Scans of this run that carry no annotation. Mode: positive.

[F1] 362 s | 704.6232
86.098  38
104.108  14
125.000  87
166.063  17
184.073  999
184.856  19
184.962  47
185.075  447
503.501  17
563.503  10
627.495  17
686.568  205
702.333  101

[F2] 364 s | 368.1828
102.096  280
137.131  243
147.125  672
149.137  423
257.228  999
323.298  498
333.297  253
351.238  389

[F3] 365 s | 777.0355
184.072  65
265.251  12
352.288  15
591.534  999
592.538  409
627.528  14
635.500  62
636.508  30
725.547  12
777.027  58

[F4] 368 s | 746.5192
184.073  552
185.078  124
310.271  169
311.255  81
339.289  981
362.245  455
385.274  999
408.246  69
508.278  65
549.476  84
561.529  102
605.495  335
687.424  140
728.517  105

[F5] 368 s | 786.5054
184.074  139
185.079  21
262.049  27
264.044  18
339.293  16
587.536  16
601.481  17
601.518  547
645.488  102
728.522  77
743.482  17
768.574  20
782.585  16
786.512  999

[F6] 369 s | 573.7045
59.065  9
125.114  8
149.027  9
205.084  10
207.187  24
208.182  8
279.160  40
314.287  21
390.299  11
426.395  25
538.461  10
538.528  27
556.542  27
573.701  999

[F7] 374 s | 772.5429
184.073  16
336.289  69
339.290  369
385.274  166
388.262  82
419.257  7
434.267  31
506.287  18
508.288  15
587.539  37
629.538  11
631.510  57
754.530  18
772.541  999

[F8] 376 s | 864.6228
184.073  88
679.566  196
723.537  25
806.570  999

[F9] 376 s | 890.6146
184.073  21
613.551  88
628.596  19
630.554  41
705.579  999
790.656  52
792.660  144
806.571  17
807.575  87
808.669  20
810.669  54
830.517  17
832.583  131
873.581  40

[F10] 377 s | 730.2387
86.096  16
125.000  21
184.073  999
185.076  110
308.297  96
310.308  69
339.303  15
532.508  25
550.501  22
550.525  42
589.506  18
589.538  25
706.526  17
712.583  119

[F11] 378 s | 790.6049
184.073  149
603.536  30
604.534  50
605.548  703
610.584  11
649.519  326
732.554  999

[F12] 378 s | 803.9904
184.072  547
603.549  72
604.545  87
605.541  77
617.557  140
618.554  999
619.543  96
621.488  257
623.604  125
649.526  86
745.468  202
782.559  132
783.575  348
784.574  71

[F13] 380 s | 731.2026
184.074  999
185.077  38
308.295  142
309.298  58
310.309  27
712.578  24
713.616  20

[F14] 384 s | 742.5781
184.073  52
313.274  35
314.278  49
315.279  25
599.503  93
600.503  160
601.510  999
627.534  46

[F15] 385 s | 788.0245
184.073  77
185.078  10
339.288  14
352.288  14
603.533  999

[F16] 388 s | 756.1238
184.073  999
262.253  103
558.523  169
558.544  71
572.458  95
576.528  286
576.547  173
600.514  105
696.458  63
697.438  113
732.561  69
738.571  492
738.607  505
754.523  52

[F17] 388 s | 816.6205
184.073  111
352.284  11
389.304  13
631.564  999
675.533  211
758.568  903

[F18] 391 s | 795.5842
184.073  51
579.532  999
606.554  40
608.560  58
609.563  37
610.564  66
626.522  106
653.540  32
654.550  332
758.563  25
759.564  27
777.601  43
778.555  199
781.556  24

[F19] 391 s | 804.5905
184.073  114
605.549  999
619.561  26
621.486  174
649.516  28
689.645  28
745.473  193
746.566  483
761.442  20
782.566  19

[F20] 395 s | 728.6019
264.268  50
265.272  50
266.276  19
282.279  15
339.289  24
390.275  17
536.530  14
546.523  21
547.525  40
548.535  357
566.548  414
587.525  24
710.591  53
728.596  999

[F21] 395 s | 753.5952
570.519  131
573.544  6
694.511  237
735.582  13
753.587  999

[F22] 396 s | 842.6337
184.073  97
657.578  300
701.549  23
784.583  999

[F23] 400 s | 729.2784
184.073  85
252.271  30
264.268  304
265.273  128
340.292  50
530.521  52
531.549  36
548.541  280
549.542  490
566.542  41
566.568  28
567.554  70
710.587  273
711.599  999

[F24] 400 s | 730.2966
184.073  58
264.267  26
265.270  33
339.289  10
447.286  14
549.523  22
549.547  30
567.549  10
568.533  11
589.518  999
711.600  49
712.597  119

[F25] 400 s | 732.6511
86.098  31
125.000  80
166.061  15
184.073  999
184.961  16
185.075  449
531.530  15
591.529  17
655.524  15
714.597  191
730.269  91

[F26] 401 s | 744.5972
184.073  34
236.236  31
252.268  24
264.268  153
282.279  18
534.523  68
546.523  334
548.534  53
564.534  417
582.541  53
602.523  23
603.526  157
726.586  999
744.590  566

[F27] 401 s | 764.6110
184.075  115
185.085  7
389.290  8
579.534  215
623.501  347
649.518  7
705.485  13
706.533  87
721.485  18
729.622  8
747.660  9
756.564  8
762.177  11
764.607  999

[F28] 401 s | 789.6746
184.073  247
603.532  58
604.538  541
605.557  20
730.484  16
731.607  999
746.479  10
754.601  13

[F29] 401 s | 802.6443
184.075  207
219.175  246
264.267  288
414.303  222
603.540  459
604.589  306
617.554  901
622.545  346
622.611  678
633.522  250
640.619  616
743.492  189
744.586  999
785.543  208

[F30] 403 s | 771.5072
184.072  25
262.253  52
263.256  34
264.266  30
561.545  49
572.536  56
573.543  248
575.562  26
590.550  53
591.552  348
609.564  41
630.545  43
752.604  26
753.605  999

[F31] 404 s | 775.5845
292.300  35
293.303  28
339.291  77
340.292  64
385.274  896
386.278  999
390.277  616
391.281  507
508.281  74
509.286  105
633.523  60
634.528  633
757.536  109
773.072  43

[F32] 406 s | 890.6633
264.267  105
587.539  43
612.607  84
614.627  15
630.615  241
648.629  49
705.579  37
792.671  999
806.579  10
810.681  308
854.588  12
872.623  49

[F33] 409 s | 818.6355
184.073  155
633.570  18
677.549  99
760.583  999

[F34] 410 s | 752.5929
361.274  548
362.278  956
363.281  601
387.292  119
388.294  226
389.297  170
390.276  457
391.281  623
392.284  341
485.286  90
572.539  178
610.529  126
611.531  999
734.541  122

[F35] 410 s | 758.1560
125.000  23
184.074  999
185.078  31
740.607  30
755.594  27

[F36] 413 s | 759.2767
184.073  999
185.076  117
264.267  33
560.538  32
561.545  87
578.539  52
579.555  110
605.547  69
735.573  32
740.610  59
741.605  283
757.552  27

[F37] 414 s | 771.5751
184.073  625
185.076  74
262.254  51
573.542  172
590.547  58
591.553  269
599.502  93
628.538  125
629.535  100
630.544  535
723.494  102
753.605  631
760.583  999
761.594  75

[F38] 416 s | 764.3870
184.073  999
185.076  460
186.078  465
187.081  94
378.278  65
379.278  81
385.271  108
386.277  188
387.283  120
389.305  55
579.530  79
623.521  244
762.158  68

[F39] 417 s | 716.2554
184.075  317
326.274  336
326.295  169
327.278  278
339.296  559
340.294  499
376.260  430
391.284  388
575.483  759
575.519  999
575.539  277
577.519  246
601.517  537
699.457  451

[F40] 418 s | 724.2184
119.081  40
121.104  20
135.118  11
197.117  13
203.185  39
339.284  68
361.274  491
364.255  335
388.278  36
577.522  999
583.514  215
681.492  48

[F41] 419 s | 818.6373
184.073  80
352.283  12
633.581  999
677.550  342
760.585  615

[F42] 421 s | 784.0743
125.001  28
146.983  26
184.073  999
185.075  45
264.272  28
578.526  50
600.499  186
603.582  35
604.562  34
723.500  43
724.501  180
725.488  51
765.629  102
766.611  77

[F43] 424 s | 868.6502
184.073  89
683.597  393
810.602  999

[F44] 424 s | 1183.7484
289.151  168
937.110  148
994.147  129
1050.191  111
1050.687  148
1087.674  190
1120.363  109
1120.695  999
1121.041  167
1124.233  137
1139.700  154
1173.259  114
1173.763  221
1178.046  195

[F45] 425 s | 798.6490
184.073  609
341.304  194
600.570  186
601.510  146
618.581  882
619.544  111
627.533  300
636.593  999
655.558  173
657.571  589
739.470  210
755.501  198
780.630  752
788.613  111

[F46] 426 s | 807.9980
184.073  41
262.252  165
263.257  103
280.263  16
608.571  21
609.578  115
611.593  21
626.590  60
627.588  418
645.599  59
749.508  15
749.586  34
789.642  999
790.641  17

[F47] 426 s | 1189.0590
937.101  49
993.645  50
1050.187  55
1087.336  69
1120.356  314
1120.694  102
1123.729  41
1139.363  47
1173.259  76
1177.707  78
1183.379  999
1183.715  327
1184.049  44
1189.049  110

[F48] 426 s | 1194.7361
289.150  58
937.104  58
1050.194  59
1087.342  53
1120.359  290
1120.687  120
1173.257  84
1177.699  59
1183.382  999
1183.719  389
1184.053  72
1189.065  140
1189.393  85
1194.736  132

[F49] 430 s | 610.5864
59.063  160
252.268  26
264.268  138
282.283  17
312.262  9
328.322  8
534.527  35
552.536  7
562.556  34
574.554  105
575.496  21
592.567  388
593.519  8
610.586  999

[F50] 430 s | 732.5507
184.073  139
591.533  999
732.560  826

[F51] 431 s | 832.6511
184.073  131
649.514  26
773.513  24
774.599  999
832.655  537

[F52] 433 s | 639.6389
88.113  999
264.268  798
339.284  434
339.308  145
510.188  710
534.484  545
534.523  636
552.540  647
566.251  561
604.537  97
621.585  392
622.288  294
622.317  196

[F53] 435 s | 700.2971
311.257  999
313.274  69
337.280  359
339.302  288
388.254  77
390.278  810
559.511  277

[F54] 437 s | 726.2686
279.273  55
308.298  51
335.255  144
337.274  288
339.291  999
363.287  55
388.259  449
390.278  202
392.292  93
585.490  79
585.524  406
587.534  70
682.457  123
683.489  166

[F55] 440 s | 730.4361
293.303  36
339.290  760
340.293  999
341.296  646
390.277  447
391.280  659
392.283  393
462.298  40
463.300  96
464.306  83
587.538  79
588.543  148
589.546  659
712.553  112

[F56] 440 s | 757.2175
252.270  45
264.269  478
265.271  77
282.277  44
558.562  130
559.558  91
560.573  43
576.566  579
577.570  279
594.586  72
595.582  64
738.624  999
739.628  709
746.607  16

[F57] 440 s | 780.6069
262.253  274
290.284  36
388.290  47
389.304  107
390.306  152
391.277  35
391.307  94
588.572  91
600.571  696
602.593  128
618.584  199
638.562  52
639.568  999
778.120  37

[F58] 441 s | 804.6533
184.074  144
388.261  105
389.308  24
390.276  62
415.321  158
417.335  292
538.330  12
540.342  23
619.566  15
663.570  186
746.602  999

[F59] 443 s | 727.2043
337.267  91
339.289  999
340.297  109
388.258  169
389.263  94
390.278  592
462.299  134
464.309  41
585.511  34
586.510  42
587.532  389
587.562  139
710.534  55
710.568  28

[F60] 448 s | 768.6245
164.008  100
264.270  313
378.277  48
379.280  63
389.307  80
390.307  164
391.312  118
576.575  91
588.569  781
590.589  113
605.551  192
606.582  230
627.530  999
725.513  304

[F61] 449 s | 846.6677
184.074  65
352.285  11
661.612  999
788.616  642

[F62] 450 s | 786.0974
124.999  27
184.073  999
185.076  20
264.268  56
576.574  27
588.571  145
590.585  15
604.585  15
605.592  33
606.581  199
623.615  32
624.594  21
767.645  114
768.635  551

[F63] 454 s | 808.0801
262.252  65
264.268  117
282.278  12
598.593  15
610.590  130
612.606  20
628.601  436
646.611  79
790.654  999
808.091  19

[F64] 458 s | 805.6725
143.153  14
184.072  211
392.293  70
393.294  57
413.303  116
414.311  147
536.313  13
537.318  12
626.608  14
664.572  98
747.608  58
787.568  9
788.630  9
805.667  999

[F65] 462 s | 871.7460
184.072  157
685.610  24
686.617  181
687.623  23
788.617  75
808.654  11
813.682  999

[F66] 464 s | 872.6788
184.073  86
687.626  999
789.623  10
814.632  496

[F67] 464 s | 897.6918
184.073  84
425.401  33
426.400  79
630.610  98
648.637  29
711.619  109
712.628  999
792.689  34
810.680  86
814.619  67
814.648  78
838.625  91
839.630  735
839.713  89

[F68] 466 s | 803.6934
184.073  181
185.076  29
264.268  51
265.271  63
603.589  89
604.588  100
605.595  177
621.598  93
622.603  106
623.605  231
641.620  37
783.651  40
784.656  31
785.659  999

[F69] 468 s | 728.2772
121.109  19
292.301  44
337.265  31
339.289  999
390.252  34
390.273  573
462.308  209
464.300  55
464.319  18
587.499  31
587.536  482
710.569  57

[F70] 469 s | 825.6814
184.072  164
185.073  6
628.586  5
646.599  5
684.600  102
807.676  12
808.648  11
823.031  11
825.672  999

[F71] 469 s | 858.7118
59.061  14
184.074  73
390.273  5
602.597  26
628.595  40
646.611  54
673.611  227
673.635  27
730.570  43
782.646  48
782.701  15
800.684  83
808.665  23
858.711  999

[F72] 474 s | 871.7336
184.073  120
604.601  22
632.622  10
633.622  18
686.615  44
766.656  61
784.667  42
794.677  19
795.681  78
813.681  957
871.739  999

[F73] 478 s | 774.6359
184.073  161
633.581  358
774.629  999

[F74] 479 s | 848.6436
184.073  35
661.612  10
662.610  15
663.618  115
789.629  8
790.628  243
831.680  6
848.647  999

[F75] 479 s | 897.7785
184.073  136
207.997  88
426.411  37
612.613  50
616.588  31
630.616  104
690.655  38
712.630  462
792.673  322
796.648  76
810.670  101
810.706  51
839.700  892
897.772  999

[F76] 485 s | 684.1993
147.064  6
207.032  15
221.083  35
223.059  6
266.996  11
281.049  26
295.110  11
341.017  123
355.068  82
400.980  8
429.088  199
489.037  8
684.199  999

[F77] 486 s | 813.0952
184.073  64
266.284  27
284.294  64
302.304  23
366.373  12
614.621  45
632.632  738
633.636  39
650.642  999
651.648  79
794.677  69

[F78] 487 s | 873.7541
184.073  137
687.627  39
688.630  470
815.698  999

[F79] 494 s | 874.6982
184.073  84
631.620  14
649.635  20
689.643  999
811.685  73
816.648  915
829.699  25

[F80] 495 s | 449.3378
59.062  440
287.199  71
368.331  120
449.337  999

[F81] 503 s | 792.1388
86.097  56
124.999  41
184.073  999
185.076  224
186.068  33
186.078  108
264.278  148
606.547  433
607.533  30
607.552  90
614.635  30
651.548  124

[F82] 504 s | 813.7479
184.073  56
264.268  127
265.271  100
282.279  37
603.626  51
614.622  66
615.625  226
617.640  58
632.633  205
633.635  507
650.644  32
651.647  133
794.685  36
795.687  999

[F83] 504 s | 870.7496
59.063  40
184.073  21
264.268  39
602.620  5
614.621  45
616.644  6
632.632  175
650.642  30
794.685  413
812.695  123
867.964  19
870.744  999

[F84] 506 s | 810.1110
264.274  134
390.273  163
392.287  139
419.337  281
419.354  215
421.366  457
612.618  179
626.560  233
630.606  550
668.608  160
669.634  187
750.576  170
751.513  170
792.679  999

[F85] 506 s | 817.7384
125.000  36
184.073  999
185.076  467
186.077  188
799.694  163
815.090  86

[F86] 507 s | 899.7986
184.073  130
614.618  26
632.633  92
713.629  18
714.635  75
714.680  16
794.687  268
812.695  183
816.645  22
838.704  19
839.691  170
841.716  999
882.766  22
899.789  940

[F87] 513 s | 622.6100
252.270  40
264.268  290
266.284  65
282.281  38
328.319  43
337.275  72
339.289  999
574.575  51
586.573  58
586.604  104
604.601  882
605.539  94
605.572  100
622.604  518

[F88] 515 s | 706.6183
184.072  55
263.237  59
265.254  34
319.260  20
407.315  887
409.328  894
433.327  28
435.343  248
573.487  266
601.518  999
671.549  36
689.567  196
704.361  18

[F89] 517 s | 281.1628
121.028  39
122.033  28
123.033  39
149.023  513
150.027  781
151.029  999
160.991  10
205.085  39
206.091  50
207.093  159

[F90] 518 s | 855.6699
184.073  108
683.595  45
713.643  40
714.643  381
796.588  12
796.614  13
807.590  68
818.721  10
838.693  14
839.699  16
840.707  12
844.677  641
845.681  20
855.669  999

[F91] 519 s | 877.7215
184.073  83
505.359  23
661.617  31
688.625  22
690.654  34
691.647  136
692.656  294
736.623  39
807.606  34
818.658  77
818.705  43
819.667  999
866.653  49
866.684  34

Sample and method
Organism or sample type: Mus musculus
Sample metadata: treatment: control diet; material: sciatic nerve; strain: C57BL/6; time: 24 weeks of age
Project: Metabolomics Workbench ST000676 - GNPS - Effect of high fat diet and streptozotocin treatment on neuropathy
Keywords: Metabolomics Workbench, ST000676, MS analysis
